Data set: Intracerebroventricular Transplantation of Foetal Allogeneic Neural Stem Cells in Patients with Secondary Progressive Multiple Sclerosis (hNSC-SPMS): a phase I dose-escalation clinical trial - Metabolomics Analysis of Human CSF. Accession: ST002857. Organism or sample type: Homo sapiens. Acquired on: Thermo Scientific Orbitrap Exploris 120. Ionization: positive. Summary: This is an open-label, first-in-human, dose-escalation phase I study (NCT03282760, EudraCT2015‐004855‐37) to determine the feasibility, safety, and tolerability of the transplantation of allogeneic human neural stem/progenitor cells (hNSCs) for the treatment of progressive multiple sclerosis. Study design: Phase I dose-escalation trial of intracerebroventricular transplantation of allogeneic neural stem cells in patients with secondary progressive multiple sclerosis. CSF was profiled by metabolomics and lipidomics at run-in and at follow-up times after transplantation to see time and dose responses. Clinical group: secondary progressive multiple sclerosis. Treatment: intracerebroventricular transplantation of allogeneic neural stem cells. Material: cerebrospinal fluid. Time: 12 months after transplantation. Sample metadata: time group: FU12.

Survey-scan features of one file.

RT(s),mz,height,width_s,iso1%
228,492.7212,1.3e6,2,42
228,142.9592,1.2e6,1,-
228,140.9958,1.2e6,2,-
228,100.0141,1.1e6,2,-
228,196.0168,1.1e6,2,-
228,97.9689,1.1e6,1,-
228,105.5201,9.8e5,4,-
228,303.9042,9.4e5,1,-
228,413.7800,9.2e5,3,-
228,157.9739,9.2e5,1,-
228,393.7401,9.2e5,2,-
228,203.0217,8.7e5,2,-
228,151.0353,8.6e5,1,-
228,234.1319,8.5e5,2,-
228,433.2978,8.2e5,4,-
229,98.0137,5.6e6,1,-
229,131.9743,4.8e6,14,-
229,113.0169,2.9e6,2,-
229,91.5047,2.0e6,3,-
229,90.0054,1.6e6,2,-
229,209.0129,1.6e6,2,-
229,392.2586,1.5e6,3,62
229,167.0128,1.1e6,2,-
229,125.9864,1.1e6,2,-
229,406.2508,1.0e6,2,-
229,112.9670,9.8e5,2,-
229,405.7504,9.8e5,3,-
229,99.5124,1.2e7,4,-
229,68.9935,3.9e6,6,-
229,90.5259,2.3e6,4,-
229,81.5206,1.5e6,3,-
229,431.7559,1.0e6,3,57
229,424.7664,1.0e6,3,59
229,554.1762,8.5e5,39,-
229,102.0340,4.7e6,4,-
229,759.5735,4.0e6,5,-
229,115.0157,1.7e6,3,-
229,787.6050,1.6e6,5,30
229,116.0151,1.5e6,2,-
229,192.9762,1.5e6,2,-
229,119.0138,1.3e6,4,-
229,94.5024,1.3e6,2,-
229,156.9906,1.1e6,4,-
229,103.5078,1.1e6,3,-
229,104.5072,1.1e6,2,-
229,195.9934,1.0e6,4,-
229,194.9750,8.8e5,3,-
230,190.9793,2.3e6,2,-
230,93.5040,2.2e6,3,-
230,171.9847,1.4e6,2,-
230,149.9528,1.2e6,3,-
230,223.9884,1.2e6,11,-
230,102.5093,1.8e6,3,-
230,90.0085,5.1e6,9,-
230,115.9642,8.3e5,10,-
230,167.9985,8.7e5,7,-
231,77.9988,3.1e6,9,-
231,519.1391,1.3e6,24,-
231,147.0309,9.4e5,7,-
231,99.0138,6.6e6,3,-
231,112.5278,1.8e6,13,-
234,882.4108,8.3e5,5,-
234,172.9563,1.2e6,4,-
234,756.4969,9.7e5,3,-
234,794.2204,9.6e5,4,-
234,882.1886,8.3e5,2,92
234,99.0138,5.6e6,2,-
234,756.5440,1.0e6,4,-
235,836.0731,1.1e6,2,-
235,835.8645,1.4e6,2,-
235,836.0218,8.8e5,2,-
235,882.3560,1.1e6,4,-
235,756.4490,1.1e6,3,-
237,99.0138,4.6e6,17,-
241,99.5128,2.2e6,1,-
242,68.9935,1.5e6,1,-
244,99.5124,2.6e6,9,-
244,68.9935,1.4e6,3,-
246,68.9935,1.2e6,2,-
248,68.9935,1.1e6,3,-
248,118.0864,9.3e5,43,-
250,158.9613,4.8e6,24,3
250,199.9879,1.2e6,19,-
250,171.9930,1.3e6,20,4
251,68.9935,1.0e6,4,-
257,99.5124,2.0e6,6,-
259,99.5124,1.9e6,2,-
262,99.5127,1.7e6,1,-
264,99.5127,1.9e6,1,-
268,99.5127,1.7e6,1,-
270,99.5124,2.0e6,10,-
272,99.5126,1.8e6,2,-
300,99.5126,1.9e6,1,-
